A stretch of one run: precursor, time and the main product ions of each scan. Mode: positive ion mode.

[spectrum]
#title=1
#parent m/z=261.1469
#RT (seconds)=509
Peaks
> (98.975 100)
> (160.036 42)
> (99.979 35)
> (201.065 34)
> (140.001 30)
> (141.006 29)
> (159.033 25)
> (158.995 17)
> (160.000 16)
> (219.127 11)
> (141.035 11)
> (200.064 11)
> (201.092 8)
> (242.969 7)
> (220.093 5)
> (201.026 5)
> (178.092 5)
> (101.006 4)
> (150.061 4)
> (141.045 4)
> (244.129 4)
> (200.925 4)
> (159.001 4)
> (100.118 4)
> (88.113 3)

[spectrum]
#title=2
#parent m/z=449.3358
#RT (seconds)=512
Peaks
> (449.337 100)
> (59.063 68)
> (350.340 21)
> (366.208 3)

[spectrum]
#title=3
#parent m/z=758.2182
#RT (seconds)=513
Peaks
> (758.214 100)
> (184.071 19)
> (281.049 13)
> (429.085 9)
> (503.103 7)
> (341.018 6)
> (415.033 5)
> (221.083 4)
> (355.071 4)
> (147.068 2)
> (295.106 1)
> (673.568 1)
> (207.036 1)
> (741.515 1)
> (326.967 1)
> (283.293 1)

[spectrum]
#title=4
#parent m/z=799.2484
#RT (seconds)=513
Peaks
> (799.248 100)
> (392.288 25)
> (337.277 15)
> (391.280 15)
> (184.074 14)
> (149.022 13)
> (392.307 10)
> (59.061 6)
> (338.274 6)
> (462.360 5)
> (782.711 5)
> (279.155 4)
> (184.060 3)
> (599.503 2)
> (113.137 2)

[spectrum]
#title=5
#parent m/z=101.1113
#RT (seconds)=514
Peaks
> (101.114 100)
> (84.090 32)
> (56.061 29)
> (59.064 22)
> (55.057 18)
> (60.046 3)
> (54.050 2)

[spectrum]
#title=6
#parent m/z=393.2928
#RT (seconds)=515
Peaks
> (393.291 100)
> (149.023 99)
> (150.027 92)
> (151.028 58)
> (168.037 14)
> (167.031 9)
> (280.161 8)
> (281.168 7)
> (169.041 7)
> (71.088 6)
> (306.179 5)
> (72.091 5)
> (57.072 4)
> (121.028 4)

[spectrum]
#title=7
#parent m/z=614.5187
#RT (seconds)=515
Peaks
> (614.513 100)
> (100.113 27)
> (579.528 11)
> (597.550 9)
> (579.373 6)
> (563.339 5)
> (327.281 4)
> (341.302 3)
> (281.025 3)
> (597.379 3)
> (83.087 2)
> (315.295 1)
> (238.967 1)
> (521.265 1)
> (313.280 1)
> (59.061 1)
> (313.271 1)
> (309.044 1)
> (309.094 1)
> (295.039 1)
> (266.999 1)
> (429.235 1)

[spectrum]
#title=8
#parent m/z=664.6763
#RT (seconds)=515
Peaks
> (646.634 100)
> (629.533 45)
> (279.287 13)
> (647.667 12)
> (278.282 12)
> (647.538 10)
> (280.287 9)
> (565.566 9)
> (552.318 8)
> (59.063 7)
> (608.384 7)
> (647.561 6)
> (647.641 6)
> (577.427 6)
> (646.567 6)
> (647.589 5)
> (628.617 5)
> (628.645 5)
> (369.356 4)
> (283.281 4)
> (377.255 3)
> (100.113 3)
> (496.258 3)

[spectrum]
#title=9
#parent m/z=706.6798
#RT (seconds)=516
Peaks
> (706.682 100)
> (385.346 35)
> (409.333 20)
> (689.571 19)
> (411.346 18)
> (433.328 17)
> (407.314 16)
> (573.486 15)
> (601.517 14)
> (607.619 11)
> (671.559 10)
> (59.063 9)
> (519.436 9)
> (489.392 7)
> (629.528 5)
> (339.291 5)
> (491.407 5)
> (333.282 5)
> (648.625 4)
> (589.622 4)
> (517.415 3)
> (383.320 3)
> (545.458 3)
> (630.616 3)
> (313.274 2)
> (367.339 2)
> (463.375 2)
> (689.603 2)

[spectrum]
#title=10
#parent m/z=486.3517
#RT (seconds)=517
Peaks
> (486.352 100)
> (88.114 41)
> (399.253 26)
> (59.064 3)
> (102.131 3)
> (125.093 2)
> (100.115 2)

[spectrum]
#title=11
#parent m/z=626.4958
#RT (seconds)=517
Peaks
> (626.495 100)
> (198.127 37)
> (608.622 37)
> (165.093 10)
> (591.596 4)
> (429.364 4)
> (257.269 3)
> (267.289 2)
> (91.054 2)
> (181.098 2)
> (606.622 1)

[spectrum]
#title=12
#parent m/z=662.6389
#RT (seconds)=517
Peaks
> (644.630 100)
> (662.638 37)
> (264.268 28)
> (278.283 10)
> (626.624 9)
> (282.276 4)
> (462.369 3)
> (658.603 3)

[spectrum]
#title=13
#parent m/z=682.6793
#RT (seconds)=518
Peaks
> (619.624 100)
> (682.678 91)
> (637.626 36)
> (264.266 20)
> (265.268 15)
> (601.612 12)
> (609.392 8)
> (665.470 7)
> (553.329 7)
> (647.587 7)
> (618.617 6)
> (589.605 4)
> (59.064 4)
> (664.656 4)
> (465.392 4)
> (184.071 4)
> (252.261 3)
> (100.113 3)
> (493.415 3)

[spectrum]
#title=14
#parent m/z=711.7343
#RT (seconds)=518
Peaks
> (711.730 100)
> (624.630 46)
> (88.113 24)
> (648.626 22)
> (620.616 11)
> (606.616 11)
> (638.631 10)
> (630.620 9)
> (74.102 6)
> (264.272 5)
> (343.245 5)
> (653.615 4)
> (361.262 4)
> (455.305 4)
> (638.671 3)
> (100.114 3)
> (619.640 3)
> (618.639 3)
> (607.592 3)
> (606.591 3)
> (339.298 3)
> (253.270 3)
> (321.249 2)
> (75.099 2)
> (284.302 2)
> (588.595 2)
> (327.225 2)

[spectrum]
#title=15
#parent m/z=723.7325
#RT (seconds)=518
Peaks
> (723.732 100)
> (618.617 46)
> (88.113 35)
> (636.629 18)
> (624.626 10)
> (264.269 8)
> (600.607 4)
> (370.356 3)
> (606.617 3)
> (369.355 3)

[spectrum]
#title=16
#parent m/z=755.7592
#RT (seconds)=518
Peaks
> (755.755 100)
> (668.654 44)
> (88.113 24)
> (650.650 12)
> (611.878 6)
> (618.623 4)
> (184.073 3)
> (454.361 2)
> (453.531 2)
> (451.499 2)
> (452.520 2)
> (74.103 2)
> (650.612 1)

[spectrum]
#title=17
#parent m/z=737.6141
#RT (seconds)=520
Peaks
> (620.622 100)
> (638.630 33)
> (619.618 33)
> (102.129 19)
> (637.627 13)
> (650.640 10)
> (602.614 10)
> (265.271 9)
> (264.270 9)
> (702.576 8)
> (618.624 7)
> (579.533 6)
> (250.251 5)
> (251.255 5)
> (59.064 5)
> (632.625 4)
> (88.113 4)
> (618.601 4)
> (601.611 3)
> (720.589 3)

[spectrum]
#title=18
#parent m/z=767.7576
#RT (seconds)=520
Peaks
> (668.655 100)
> (650.643 32)
> (767.759 30)
> (132.138 16)
> (88.114 16)
> (308.295 14)
> (309.297 12)
> (750.532 11)
> (310.312 7)
> (362.277 6)
> (709.373 6)
> (361.279 5)
> (680.662 3)

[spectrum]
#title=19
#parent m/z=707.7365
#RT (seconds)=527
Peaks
> (707.735 100)
> (608.633 29)
> (620.632 22)
> (88.114 20)
> (590.623 8)
> (672.607 6)
> (644.641 5)
> (630.540 5)
> (268.297 4)
> (602.633 3)
> (662.644 2)
> (59.064 2)
> (410.372 2)
> (602.594 2)
> (266.285 2)
> (689.555 2)
> (409.367 2)
> (493.418 2)
> (667.245 1)
> (468.400 1)
> (690.608 1)
> (184.070 1)
> (467.412 1)
> (286.317 1)
> (468.421 1)
> (644.615 1)
> (672.577 1)

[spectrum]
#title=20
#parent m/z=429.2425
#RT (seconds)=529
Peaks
> (429.243 100)
> (165.091 84)
> (88.113 40)
> (163.109 21)
> (205.115 19)
> (219.136 18)
> (383.326 15)
> (191.109 14)
> (102.128 11)
> (303.230 11)
> (412.348 10)
> (203.106 9)
> (57.072 9)
> (100.116 8)
> (215.144 7)
> (137.093 7)
> (201.123 7)
> (317.237 7)
> (177.087 5)
> (359.293 5)
> (247.167 4)
> (149.098 3)

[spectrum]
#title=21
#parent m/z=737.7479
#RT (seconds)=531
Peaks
> (737.744 100)
> (632.631 84)
> (88.114 60)
> (650.643 33)
> (264.267 15)
> (614.619 8)

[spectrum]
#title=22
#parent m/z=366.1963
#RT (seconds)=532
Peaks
> (279.093 100)
> (88.114 47)
> (366.200 24)
> (201.044 16)
> (223.106 7)
> (282.175 5)
> (324.185 4)
> (279.182 3)

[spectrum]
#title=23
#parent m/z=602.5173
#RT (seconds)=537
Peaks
> (602.518 100)
> (88.114 46)
> (369.357 16)
> (88.077 6)
> (212.132 3)
> (417.271 2)
> (143.156 1)

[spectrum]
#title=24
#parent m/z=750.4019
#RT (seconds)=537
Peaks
> (709.378 100)
> (750.400 20)

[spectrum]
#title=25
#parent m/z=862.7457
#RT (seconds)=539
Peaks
> (862.742 100)
> (827.706 51)
> (549.487 12)
> (599.503 5)
> (545.455 5)
> (575.502 5)
> (571.475 5)
> (845.714 4)
> (589.477 3)
> (809.703 3)
> (563.465 3)
> (761.592 3)
> (565.475 3)
> (573.486 3)
> (601.515 3)
> (261.220 2)
> (617.500 2)
> (547.472 2)
> (577.516 2)
> (845.676 2)

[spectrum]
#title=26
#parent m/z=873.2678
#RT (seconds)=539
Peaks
> (873.264 100)
> (786.599 34)
> (184.075 7)
> (59.063 5)
> (813.579 5)
> (813.419 3)
> (855.755 3)
> (815.643 2)
> (810.592 2)
> (766.571 2)
> (856.723 1)
> (843.113 1)
> (813.607 1)

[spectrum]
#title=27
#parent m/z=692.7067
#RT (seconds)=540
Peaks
> (692.698 100)
> (59.062 10)
> (634.650 7)
> (404.246 6)
> (348.183 5)
> (674.670 5)
> (347.176 5)
> (657.575 4)
> (675.592 2)
> (657.600 2)
> (657.648 2)
> (88.113 2)
> (339.289 2)
> (460.301 2)
> (403.253 2)
> (403.235 2)
> (233.191 2)
> (577.505 2)
> (459.318 2)
> (100.112 2)
> (393.363 1)
> (311.265 1)
> (414.270 1)
> (177.124 1)
> (670.680 1)
> (657.617 1)
> (291.103 1)
> (460.272 1)

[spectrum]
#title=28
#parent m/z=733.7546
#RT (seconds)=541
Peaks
> (634.646 100)
> (733.750 21)
> (616.640 15)
> (88.113 6)
> (266.284 5)
> (675.640 5)
> (716.596 5)

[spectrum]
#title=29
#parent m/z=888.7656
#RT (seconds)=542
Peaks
> (853.725 100)
> (888.758 68)
> (597.484 15)
> (575.501 11)
> (573.486 8)
> (835.713 4)

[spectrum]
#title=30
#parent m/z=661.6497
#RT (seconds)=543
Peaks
> (626.609 100)
> (661.649 17)
> (360.350 7)
> (346.336 5)
> (562.406 4)

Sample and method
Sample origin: Homo sapiens
Sample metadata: treatment: rest; method: reversed-phase LC-MS, positive mode, QTOF; material: plasma; clinical group: healthy control
Project: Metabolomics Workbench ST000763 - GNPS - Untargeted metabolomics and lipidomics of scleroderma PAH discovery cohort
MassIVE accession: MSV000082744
